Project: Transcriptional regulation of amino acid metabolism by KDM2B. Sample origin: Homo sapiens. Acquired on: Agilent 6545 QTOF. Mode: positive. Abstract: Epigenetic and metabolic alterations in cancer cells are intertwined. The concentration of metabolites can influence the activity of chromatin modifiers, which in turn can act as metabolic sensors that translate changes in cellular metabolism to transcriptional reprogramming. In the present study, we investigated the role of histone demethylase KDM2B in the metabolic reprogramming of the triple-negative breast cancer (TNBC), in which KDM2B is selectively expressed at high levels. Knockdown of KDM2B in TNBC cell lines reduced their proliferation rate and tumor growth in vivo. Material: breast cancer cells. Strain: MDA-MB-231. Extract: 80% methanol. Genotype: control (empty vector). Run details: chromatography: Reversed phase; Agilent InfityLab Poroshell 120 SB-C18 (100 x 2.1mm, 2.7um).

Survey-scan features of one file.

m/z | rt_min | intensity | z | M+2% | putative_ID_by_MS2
142.9479 | 1.11 | 5.6e7 | - | - |
216.9223 | 1.11 | 3.7e7 | 1 | 32 |
129.1386 | 1.11 | 2.4e7 | 1 | - | C7H17N2+
290.8750 | 1.11 | 1.1e7 | - | - |
180.9037 | 1.11 | 7.7e6 | - | - |
262.9061 | 1.11 | 7.6e6 | - | - |
426.8511 | 1.11 | 3.9e6 | - | - |
120.9662 | 1.11 | 3.9e6 | - | - |
292.8720 | 1.11 | 3.4e6 | - | - |
344.8655 | 1.11 | 3.2e6 | - | - |
330.8938 | 1.11 | 3.0e6 | - | - |
89.1077 | 1.11 | 2.6e6 | - | - |
286.9062 | 1.11 | 2.3e6 | - | - |
354.8934 | 1.11 | 2.1e6 | - | - |
84.0812 | 1.11 | 1.8e6 | - | - |
306.8490 | 1.11 | 1.6e6 | - | - |
222.8878 | 1.13 | 1.3e7 | - | - |
280.8469 | 1.13 | 1.0e7 | - | - |
268.8932 | 1.13 | 7.6e6 | - | - |
276.8777 | 1.13 | 4.4e6 | - | - |
224.8852 | 1.13 | 4.2e6 | - | - |
348.8341 | 1.13 | 3.7e6 | - | - |
320.8647 | 1.13 | 3.2e6 | - | - |
408.7904 | 1.13 | 2.2e6 | - | - |
238.8621 | 1.13 | 2.1e6 | - | - |
466.7485 | 1.13 | 2.0e6 | - | - |
390.7080 | 1.17 | 1.9e6 | - | - |
80.9483 | 1.18 | 5.6e7 | - | - |
82.9454 | 1.18 | 2.6e7 | - | - |
206.8933 | 1.18 | 2.4e7 | - | - |
138.9062 | 1.18 | 2.1e7 | - | - |
96.9221 | 1.18 | 1.8e7 | - | - |
208.8904 | 1.18 | 1.7e7 | - | - |
264.8521 | 1.18 | 1.4e7 | - | - |
266.8492 | 1.18 | 1.4e7 | - | - |
196.8645 | 1.18 | 1.3e7 | - | - |
198.8615 | 1.18 | 1.2e7 | - | - |
324.8076 | 1.18 | 1.0e7 | - | - |
148.9350 | 1.18 | 8.6e6 | - | - |
322.8098 | 1.18 | 8.2e6 | - | - |
382.7658 | 1.18 | 7.5e6 | - | - |
272.7938 | 1.18 | 6.3e6 | - | - |
98.9189 | 1.18 | 5.3e6 | - | - |
232.8962 | 1.18 | 4.8e6 | - | - |
380.7689 | 1.18 | 4.7e6 | - | - |
270.7966 | 1.18 | 4.7e6 | - | - |
384.7625 | 1.18 | 4.7e6 | - | - |
440.7240 | 1.18 | 4.6e6 | - | - |
326.8044 | 1.18 | 4.6e6 | - | - |
112.8958 | 1.18 | 4.5e6 | - | - |
338.8054 | 1.18 | 3.9e6 | - | - |
442.7217 | 1.18 | 3.8e6 | - | - |
398.7605 | 1.18 | 3.3e6 | - | - |
330.7524 | 1.18 | 3.2e6 | - | - |
150.9319 | 1.18 | 3.0e6 | - | - |
388.7114 | 1.18 | 2.8e6 | - | - |
214.8357 | 1.18 | 2.7e6 | - | - |
212.8383 | 1.18 | 2.7e6 | - | - |
498.6834 | 1.18 | 2.7e6 | - | - |
438.7277 | 1.18 | 2.7e6 | - | - |
210.8875 | 1.18 | 2.7e6 | - | - |
396.7630 | 1.18 | 2.5e6 | - | - |
500.6805 | 1.18 | 2.4e6 | - | - |
296.8201 | 1.18 | 2.1e6 | - | - |
328.7555 | 1.18 | 2.0e6 | - | - |
154.8799 | 1.18 | 2.0e6 | - | - |
448.6662 | 1.18 | 1.9e6 | - | - |
514.6780 | 1.18 | 1.8e6 | - | - |
234.8932 | 1.18 | 1.8e6 | - | - |
558.6392 | 1.18 | 1.7e6 | - | - |
446.6696 | 1.18 | 1.7e6 | - | - |
206.0547 | 1.19 | 6.3e7 | 1 | - |
256.8204 | 1.19 | 2.4e7 | - | - |
254.8229 | 1.19 | 1.9e7 | - | - |
280.0916 | 1.19 | 1.7e7 | 1 | - |
140.9032 | 1.19 | 1.5e7 | - | - |
258.8171 | 1.19 | 1.2e7 | - | - |
314.7788 | 1.19 | 1.1e7 | - | - |
372.7377 | 1.19 | 7.0e6 | - | - |
312.7815 | 1.19 | 6.4e6 | - | - |
282.8439 | 1.19 | 6.2e6 | - | - |
374.7337 | 1.19 | 5.4e6 | - | - |
264.0131 | 1.19 | 4.8e6 | - | - |
430.6953 | 1.19 | 4.6e6 | - | - |
432.6924 | 1.19 | 4.5e6 | - | - |
228.0366 | 1.19 | 3.9e6 | - | - |
200.8585 | 1.19 | 3.9e6 | - | - |
222.0285 | 1.19 | 3.9e6 | - | - |
340.8016 | 1.19 | 3.7e6 | - | - |
370.7404 | 1.19 | 3.5e6 | - | - |
456.7183 | 1.19 | 3.3e6 | - | - |
490.6517 | 1.19 | 2.9e6 | - | - |
488.6537 | 1.19 | 2.4e6 | - | - |
285.9952 | 1.19 | 2.1e6 | - | - |
492.6482 | 1.19 | 2.0e6 | - | - |
454.7227 | 1.19 | 1.9e6 | - | - |
458.7161 | 1.19 | 1.8e6 | - | - |
546.6117 | 1.19 | 1.7e6 | - | - |
219.0258 | 1.20 | 1.2e7 | 1 | 8 |
175.1187 | 1.20 | 1.1e7 | 1 | - | Arginine, C6H14N4O2 [M+H]+
112.0369 | 1.20 | 5.2e6 | - | - |
260.8620 | 1.20 | 4.1e6 | - | - |
318.8205 | 1.20 | 3.8e6 | - | - |
156.0765 | 1.20 | 3.3e6 | - | - |
376.7785 | 1.20 | 3.0e6 | - | - |
329.9223 | 1.20 | 2.8e6 | - | - |
248.9983 | 1.20 | 2.8e6 | - | - |
157.1696 | 1.20 | 2.5e6 | - | - |
428.6991 | 1.20 | 2.4e6 | - | - |
331.9193 | 1.20 | 1.7e6 | - | - |
548.6094 | 1.20 | 1.7e6 | - | - |
389.8788 | 1.20 | 1.6e6 | - | - |
184.0729 | 1.22 | 1.6e8 | - | - |
104.1072 | 1.22 | 1.0e8 | 1 | - |
147.0762 | 1.22 | 9.1e7 | - | - |
203.0525 | 1.22 | 6.7e7 | 1 | - |
169.0579 | 1.22 | 3.1e7 | - | - | C5H10N2O3 [M+Na]+
90.0553 | 1.22 | 1.2e7 | 1 | - |
191.0398 | 1.22 | 1.1e7 | - | - |
271.9644 | 1.22 | 7.2e6 | 1 | 36 |
188.1752 | 1.22 | 6.7e6 | - | - | N1-Acetylspermidine, C9H21N3O [M+H]+
214.0057 | 1.22 | 6.6e6 | 1 | - |
249.9825 | 1.22 | 6.2e6 | - | - |
142.0471 | 1.22 | 5.8e6 | - | - |
164.0290 | 1.22 | 3.3e6 | 1 | - |
391.9222 | 1.22 | 2.6e6 | - | - |
318.9691 | 1.22 | 2.5e6 | - | - |
251.9794 | 1.22 | 1.9e6 | - | - |
342.8470 | 1.22 | 1.7e6 | - | - |
258.1097 | 1.23 | 5.6e7 | 1 | 1 | C8H21NO6P+
130.0498 | 1.23 | 4.9e7 | - | - |
192.0238 | 1.23 | 2.4e7 | 1 | - |
120.9661 | 1.23 | 2.1e7 | - | - |
333.9646 | 1.23 | 5.8e6 | - | - |
143.9876 | 1.23 | 5.6e6 | - | - |
261.0108 | 1.23 | 3.4e6 | - | - |
320.8645 | 1.23 | 3.2e6 | - | - |
383.1155 | 1.23 | 2.4e6 | 1 | - |
310.9981 | 1.23 | 2.3e6 | - | - |
289.0165 | 1.23 | 1.8e6 | - | - |
145.9849 | 1.23 | 1.6e6 | - | - |
137.0708 | 1.24 | 1.8e8 | 1 | - |
120.0655 | 1.24 | 1.9e7 | 1 | - | C4H10NO3+
311.9822 | 1.24 | 9.1e6 | 1 | 2 |
126.0219 | 1.24 | 3.7e6 | - | - |
152.0313 | 1.24 | 3.6e6 | 1 | - |
431.9416 | 1.24 | 3.3e6 | 1 | - |
304.0312 | 1.24 | 2.2e6 | - | - |
207.9977 | 1.24 | 2.1e6 | - | - |
326.0130 | 1.24 | 2.1e6 | - | - |
453.9235 | 1.24 | 2.0e6 | - | - |
339.0762 | 1.24 | 1.8e6 | - | - |
140.0371 | 1.24 | 1.7e6 | - | - |
148.0602 | 1.25 | 1.8e8 | 1 | 1 | glutamic acid, C5H9NO4 [M+H]+
98.9844 | 1.25 | 1.2e8 | - | - |
162.1123 | 1.25 | 6.6e7 | 1 | - | C7H16NO3+
170.0420 | 1.25 | 6.1e7 | 1 | 1 |
118.0863 | 1.25 | 2.2e7 | 1 | - |
290.0004 | 1.25 | 1.2e7 | 1 | - |
262.9059 | 1.25 | 1.0e7 | - | - |
84.0448 | 1.25 | 1.0e7 | - | - |
102.0551 | 1.25 | 8.7e6 | - | - |
323.0107 | 1.25 | 5.7e6 | 1 | - |
240.9246 | 1.25 | 4.5e6 | - | - |
409.9590 | 1.25 | 4.5e6 | 1 | - |
131.0102 | 1.25 | 3.7e6 | - | - |
382.8652 | 1.25 | 3.7e6 | - | - |
158.9217 | 1.25 | 3.2e6 | - | - |
387.9767 | 1.25 | 2.4e6 | 1 | - |
186.0156 | 1.25 | 2.4e6 | - | - |
278.8798 | 1.25 | 1.8e6 | - | - |
350.1051 | 1.25 | 1.7e6 | - | - |
198.0969 | 1.26 | 5.0e6 | 1 | - |
309.1287 | 1.26 | 4.7e6 | - | - |
227.1241 | 1.26 | 1.9e6 | - | - | C8H15N6O2+
114.0663 | 1.27 | 1.9e7 | - | - |
265.1111 | 1.28 | 2.3e7 | 1 | 4 | C12H17N4OS+
145.0492 | 1.28 | 6.3e6 | - | - | C6H9O4+
413.4169 | 1.28 | 3.6e6 | 1 | - |
122.0712 | 1.28 | 2.0e6 | - | - |
129.0658 | 1.29 | 6.0e6 | - | - |
310.1120 | 1.29 | 5.7e6 | 1 | 2 |
263.1456 | 1.29 | 3.7e6 | - | - |
154.0583 | 1.29 | 2.7e6 | - | - |
127.0388 | 1.29 | 2.6e6 | - | - |
132.0766 | 1.30 | 2.4e8 | 1 | - |
146.1172 | 1.30 | 1.6e7 | - | - |
332.0944 | 1.30 | 3.0e6 | 1 | - |
116.0706 | 1.33 | 6.7e8 | 1 | - |
138.0522 | 1.33 | 2.7e7 | 1 | - |
162.0756 | 1.33 | 5.4e6 | - | - |
231.1332 | 1.33 | 5.0e6 | 1 | - | C10H19N2O4+
244.0783 | 1.33 | 2.2e6 | 1 | - |
179.0480 | 1.34 | 6.8e6 | - | - | C5H10N2O3S [M+H]+
160.0339 | 1.34 | 3.3e6 | - | - |
201.0300 | 1.34 | 2.6e6 | 1 | - |
161.0918 | 1.35 | 2.4e6 | - | - |
90.9770 | 1.36 | 2.3e6 | - | - |
219.0968 | 1.36 | 2.2e6 | - | - |
204.0862 | 1.36 | 1.7e6 | - | - |
